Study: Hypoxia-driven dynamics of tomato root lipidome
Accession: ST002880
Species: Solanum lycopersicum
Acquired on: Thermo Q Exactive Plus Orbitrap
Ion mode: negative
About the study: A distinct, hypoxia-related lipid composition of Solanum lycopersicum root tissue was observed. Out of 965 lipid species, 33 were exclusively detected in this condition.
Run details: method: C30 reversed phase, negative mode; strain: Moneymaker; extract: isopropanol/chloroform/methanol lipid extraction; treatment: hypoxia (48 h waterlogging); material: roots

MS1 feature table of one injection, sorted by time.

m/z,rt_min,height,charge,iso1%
101.9399,18.12,7.0e4,-,-
117.9177,18.15,2.6e5,-,-
187.8878,18.15,8.1e4,-,-
115.9149,18.15,7.1e4,-,-
118.9227,18.16,4.6e5,-,-
113.9248,18.16,4.2e5,-,-
134.8933,18.16,3.8e5,-,-
114.9326,18.16,2.6e5,-,-
113.0229,18.16,1.9e5,-,-
874.6625,18.16,1.8e5,-,-
158.9675,18.16,6.8e4,-,-
115.9597,18.16,6.5e4,-,-
159.0388,18.16,5.5e4,-,-
158.8919,18.16,5.4e4,-,-
146.9205,18.17,1.8e5,-,-
100.9446,18.19,6.1e4,-,-
219.8780,18.19,2.7e5,-,-
338.8574,18.19,7.1e4,-,-
218.8772,18.21,1.7e5,-,-
158.9807,18.21,6.2e4,-,-
875.6656,18.23,1.1e5,-,-
186.8871,18.23,5.5e4,-,-
113.9248,18.25,4.0e5,-,-
112.9459,18.25,1.7e5,-,-
192.8895,18.25,6.2e4,-,-
117.9176,18.28,2.6e5,-,-
854.5911,18.28,2.2e5,-,-
176.9122,18.28,5.4e4,-,-
100.9244,18.29,2.0e5,-,-
188.8869,18.29,8.0e4,-,-
115.9235,18.29,6.7e4,-,-
119.9229,18.30,5.6e4,-,-
112.9447,18.31,1.8e5,-,-
855.5941,18.31,1.1e5,1,30
115.9150,18.31,6.1e4,-,-
158.9895,18.32,1.0e5,-,-
113.0227,18.33,2.0e5,-,-
112.9802,18.33,1.8e5,-,-
812.5712,18.34,3.5e5,1,59
884.6383,18.34,2.5e5,1,64
829.6048,18.34,6.5e4,1,43
652.5866,18.34,6.2e4,1,42
529.4623,18.36,8.1e4,1,40
127.0386,18.36,6.1e4,-,-
699.5971,18.38,2.6e5,1,25
146.9222,18.38,6.4e4,-,-
115.9153,18.40,5.6e4,-,-
134.8935,18.41,2.6e5,-,-
220.8768,18.43,2.8e5,-,-
145.0493,18.43,2.4e5,-,-
112.9449,18.43,1.7e5,-,-
184.8887,18.43,8.2e4,-,-
156.8936,18.43,7.9e4,-,-
158.9673,18.43,6.0e4,-,-
115.8789,18.43,5.6e4,-,-
161.8928,18.43,5.4e4,-,-
156.9798,18.45,4.7e5,-,-
158.9811,18.45,6.0e4,-,-
158.9896,18.47,1.2e5,-,-
113.0232,18.48,2.0e5,-,-
146.9222,18.51,6.4e4,1,19
112.9446,18.52,1.7e5,-,-
160.8914,18.54,8.8e4,-,-
206.8825,18.55,6.2e4,-,-
127.0386,18.55,5.6e4,-,-
113.0225,18.56,2.1e5,-,-
158.9677,18.57,6.2e4,-,-
112.9804,18.58,1.7e5,-,-
872.6380,18.59,2.2e5,1,51
160.9343,18.59,7.3e4,-,-
113.0231,18.61,1.9e5,-,-
138.0183,18.63,1.4e5,-,-
113.0231,18.64,2.2e5,-,-
856.6507,18.64,9.1e4,1,57
851.6036,18.64,7.2e4,1,51
113.9247,18.66,3.2e5,-,-
149.9355,18.69,3.1e5,-,-
112.9798,18.69,2.1e5,-,-
112.9804,18.69,1.7e5,-,-
158.9681,18.69,5.7e4,-,-
280.8978,18.73,5.4e4,-,-
134.8932,18.75,4.2e5,-,-
200.8578,18.75,2.4e5,-,-
330.8565,18.75,8.2e4,-,-
127.0385,18.75,6.2e4,-,-
336.8552,18.76,1.4e5,-,-
334.8542,18.76,9.8e4,-,-
333.8554,18.76,8.8e4,-,-
158.9680,18.76,5.7e4,-,-
784.5851,18.78,2.5e5,1,53
998.7204,18.78,8.5e4,1,60
335.8555,18.78,8.2e4,-,-
112.9975,18.78,5.5e4,-,-
113.0219,18.79,1.5e5,-,-
284.8666,18.79,5.7e4,-,-
158.9895,18.80,1.1e5,-,-
212.8487,18.80,7.3e4,-,-
112.9454,18.81,1.8e5,-,-
256.9058,18.81,6.7e4,-,-
227.9812,18.82,7.3e4,1,27
